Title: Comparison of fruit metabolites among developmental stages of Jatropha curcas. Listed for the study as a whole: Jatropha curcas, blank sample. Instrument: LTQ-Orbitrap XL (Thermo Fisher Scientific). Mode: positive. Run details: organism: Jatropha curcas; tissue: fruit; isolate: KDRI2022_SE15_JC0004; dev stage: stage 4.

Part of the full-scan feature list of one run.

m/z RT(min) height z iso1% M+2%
237.019 7.50 6.4e4 - - -
247.022 7.53 4.8e4 - - -
1147.758 7.56 1.9e5 - - -
339.050 7.56 1.7e5 1 16 -
593.272 7.56 1.2e5 1 19 -
128.071 7.56 6.7e4 - - -
235.175 7.56 6.7e4 - - -
473.072 7.59 2.2e5 - - -
578.597 7.59 6.0e4 3 82 -
635.125 7.62 5.1e4 - - -
321.040 7.62 5.1e4 - - -
177.023 7.65 8.5e4 - - -
665.983 7.65 6.9e4 - - -
210.941 7.68 8.4e4 - - -
131.000 7.68 4.7e4 - - -
229.975 7.72 1.4e5 - - -
1146.755 7.75 2.5e5 - - -
819.416 7.75 9.7e4 - - -
289.060 7.75 4.3e4 - - -
427.030 7.78 2.2e5 - - -
441.019 7.78 1.3e5 - - -
154.504 7.78 9.5e4 - - -
353.066 7.78 6.6e4 - - -
313.015 7.78 4.3e4 - - -
322.970 7.81 2.0e5 - - -
464.986 7.81 6.3e4 - - -
464.373 7.81 4.6e4 - - -
235.185 7.84 7.1e4 - - -
293.014 7.84 5.0e4 - - -
178.993 7.87 8.6e4 - - -
561.052 7.87 8.3e4 - - -
1148.761 7.87 6.4e4 - - -
834.909 7.87 5.8e4 - - -
131.000 7.87 5.0e4 - - -
118.086 7.90 4.3e5 1 7 -
221.013 7.90 2.4e5 2 17 -
235.175 7.90 5.8e4 - - -
293.001 7.90 5.0e4 - - -
183.005 7.93 5.6e4 - - -
239.051 7.96 1.1e5 - - -
293.017 7.96 5.2e4 - - -
351.014 7.99 3.9e5 1 12 -
593.607 7.99 1.3e5 - - -
107.505 7.99 9.7e4 - - -
128.018 7.99 9.5e4 - - -
246.019 7.99 7.4e4 - - -
1123.678 7.99 6.0e4 - - -
223.003 7.99 4.3e4 - - -
369.187 8.05 5.1e4 - - -
176.997 8.05 4.6e4 - - -
662.214 8.05 4.3e4 - - -
127.039 8.08 4.1e5 - - -
265.050 8.08 1.8e5 1 10 -
116.510 8.08 5.4e4 - - -
206.066 8.12 7.2e4 - - -
250.998 8.12 4.2e4 - - -
834.408 8.15 6.5e4 - - -
1139.652 8.18 1.2e5 - - -
363.014 8.18 1.0e5 - - -
251.016 8.18 8.2e4 - - -
469.353 8.18 4.3e4 - - -
154.086 8.24 1.3e5 1 11 -
193.034 8.24 9.1e4 - - -
250.092 8.28 1.6e5 1 12 -
182.985 8.28 6.4e4 - - -
265.092 8.31 4.8e5 1 12 -
113.023 8.31 8.2e4 - - -
415.197 8.31 5.8e4 2 32 -
235.175 8.31 5.5e4 - - -
137.060 8.31 4.9e4 - - -
612.209 8.31 4.4e4 - - -
242.990 8.34 4.7e5 - - -
150.058 8.34 2.5e5 1 7 -
227.016 8.34 1.2e5 - - -
205.034 8.34 1.1e5 - - -
179.013 8.34 5.4e4 - - -
342.300 8.34 5.2e4 - - -
199.029 8.34 4.5e4 - - -
187.024 8.37 2.5e5 - - -
169.013 8.37 1.3e5 - - -
204.027 8.37 1.0e5 - - -
141.959 8.37 9.0e4 - - -
297.058 8.37 7.9e4 - - -
411.701 8.37 4.6e4 - - -
177.034 8.40 3.5e5 - - -
134.987 8.40 1.5e5 - - -
221.024 8.40 1.2e5 - - -
215.016 8.40 6.5e4 - - -
178.977 8.40 4.4e4 - - -
201.993 8.44 2.0e5 - - -
102.013 8.44 5.6e4 - - -
125.986 8.44 5.5e4 - - -
421.019 8.44 4.8e4 - - -
1124.682 8.44 4.8e4 - - -
274.092 8.47 1.4e5 - - -
176.032 8.47 7.5e4 - - -
120.024 8.47 5.4e4 - - -
195.063 8.47 4.8e4 - - -
106.992 8.47 4.8e4 - - -
205.028 8.50 4.3e4 - - -
173.056 8.53 1.9e5 - - -
218.060 8.53 1.0e5 - - -
251.034 8.53 6.6e4 - - -
162.071 8.53 4.4e4 - - -
127.039 8.57 3.4e5 - - -
130.008 8.57 1.4e5 - - -
135.065 8.60 2.5e5 - - -
117.055 8.60 1.1e5 - - -
136.062 8.60 9.0e4 - - -
223.058 8.60 6.0e4 - - -
132.004 8.60 5.9e4 - - -
183.005 8.60 4.2e4 - - -
309.022 8.63 1.3e5 - - -
351.050 8.63 1.2e5 - - -
394.171 8.63 7.2e4 1 29 -
215.139 8.63 6.8e4 - - -
205.029 8.63 4.8e4 - - -
312.980 8.63 4.6e4 - - -
397.056 8.66 1.1e5 - - -
244.093 8.66 4.9e4 - - -
206.026 8.66 4.3e4 - - -
323.055 8.69 2.3e5 - - -
136.508 8.69 1.3e5 - - -
229.155 8.69 8.8e4 - - -
281.008 8.69 8.6e4 - - -
306.988 8.72 1.9e5 1 16 -
612.608 8.72 6.7e4 3 134 -
589.083 8.72 5.7e4 - - -
294.264 8.75 7.2e4 - - -
676.951 8.75 5.3e4 3 69 -
613.276 8.75 5.0e4 - - -
240.181 8.75 4.6e4 - - -
906.429 8.78 1.3e5 2 111 -
210.055 8.78 7.5e4 - - -
1103.703 8.81 9.5e4 - - -
409.028 8.81 5.6e4 - - -
230.984 8.81 5.2e4 - - -
212.510 8.81 4.8e4 - - -
440.981 8.81 4.2e4 - - -
129.018 8.84 1.8e5 - - -
157.013 8.84 1.5e5 1 9 -
437.973 8.84 1.3e5 - - -
615.035 8.84 1.2e5 1 19 -
409.008 8.84 5.1e4 - - -
204.019 8.84 4.4e4 - - -
552.355 8.84 4.3e4 - - -
639.002 8.84 4.3e4 - - -
230.996 8.84 4.2e4 - - -
210.064 8.87 1.3e5 - - -
807.062 8.87 7.3e4 - - -
210.067 8.87 6.9e4 - - -
618.073 8.87 5.9e4 - - -
429.026 8.87 5.7e4 - - -
600.060 8.87 4.5e4 - - -
500.048 8.93 2.6e5 - - -
793.074 8.93 2.2e5 1 29 -
817.032 8.93 9.1e4 1 26 -
139.003 8.93 8.3e4 - - -
210.050 8.93 5.4e4 - - -
210.069 8.93 5.1e4 - - -
175.019 8.93 4.6e4 - - -
253.092 8.93 4.5e4 - - -
407.043 8.96 4.4e5 1 14 -
402.088 8.96 3.3e5 1 15 -
157.013 8.96 2.8e5 - - -
129.018 8.96 2.7e5 1 8 -
423.017 8.96 2.7e5 1 13 9
621.053 8.96 1.5e5 1 20 -
631.008 8.96 1.2e5 1 21 -
985.101 8.96 6.3e4 1 38 -
823.035 8.96 5.5e4 - - -
577.089 8.96 5.0e4 - - -
404.035 8.98 4.5e5 2 27 -
438.981 8.98 2.9e5 1 12 -
210.066 8.98 1.2e5 - - -
786.142 8.98 8.2e4 - - -
596.062 8.98 5.6e4 2 86 -
791.085 8.98 5.5e4 - - -
703.092 8.98 5.5e4 2 45 -
211.058 8.98 5.2e4 - - -
193.039 8.98 4.2e4 - - -
599.058 9.01 1.4e5 - - -
407.031 9.01 1.2e5 1 12 -
210.057 9.01 1.0e5 - - -
500.550 9.01 7.4e4 2 39 -
193.030 9.01 5.4e4 - - -
210.052 9.01 4.3e4 - - -
188.128 9.04 3.0e5 1 10 -
210.071 9.04 5.1e4 - - -
230.985 9.04 4.3e4 - - -
212.008 9.10 3.2e5 - - -
160.097 9.13 2.3e5 - - -
145.513 9.16 9.5e4 - - -
676.617 9.16 7.6e4 - - -
423.008 9.16 4.7e4 - - -
281.008 9.19 8.4e4 - - -
264.001 9.19 7.0e4 - - -
136.508 9.22 1.3e5 - - -
287.980 9.25 1.1e5 - - -
157.021 9.25 1.1e5 - - -
